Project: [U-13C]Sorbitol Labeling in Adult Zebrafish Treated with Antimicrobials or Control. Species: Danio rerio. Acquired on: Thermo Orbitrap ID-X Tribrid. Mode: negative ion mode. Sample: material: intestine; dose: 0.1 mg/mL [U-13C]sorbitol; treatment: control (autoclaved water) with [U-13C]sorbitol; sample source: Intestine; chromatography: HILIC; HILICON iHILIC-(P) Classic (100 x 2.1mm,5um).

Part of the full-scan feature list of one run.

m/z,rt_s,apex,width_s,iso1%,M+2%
330.252,128,5.7e3,5,-,-
762.507,128,8.1e4,11,53,-
292.122,128,1.3e4,8,-,-
289.050,128,1.2e4,5,-,-
348.185,128,1.0e4,5,-,-
111.020,128,9.1e3,10,-,-
329.152,128,8.9e3,13,-,-
530.782,128,8.4e3,7,-,-
531.178,128,7.5e3,5,-,-
277.217,128,7.4e3,5,-,-
183.992,128,6.1e3,5,-,-
248.973,128,5.2e4,21,-,-
346.169,128,1.3e4,6,-,-
740.523,128,1.2e4,7,-,-
116.035,128,7.5e3,8,-,-
125.036,128,6.7e3,8,-,-
357.214,128,5.5e3,10,-,-
175.097,128,5.2e3,2,-,-
256.236,129,2.9e4,28,-,-
114.934,129,1.1e4,6,-,-
93.034,129,1.1e4,8,-,-
105.019,129,8.5e3,8,-,-
98.025,129,8.2e3,4,-,-
580.363,129,7.5e3,4,-,-
221.154,129,7.2e3,8,-,-
187.061,129,6.5e3,10,-,-
311.168,129,8.4e4,19,-,-
288.054,129,1.4e4,16,-,-
99.926,129,1.1e4,4,-,-
75.009,129,1.1e4,8,-,-
530.910,129,1.1e4,4,-,-
499.272,129,1.0e4,4,-,-
80.965,129,6.8e3,8,-,-
132.868,129,6.6e3,5,-,-
80.917,129,6.4e3,8,-,-
99.045,129,6.2e3,3,-,-
272.060,129,5.4e3,7,-,-
243.009,130,2.4e4,13,-,-
738.507,130,2.0e4,8,-,-
531.385,130,1.1e4,5,-,-
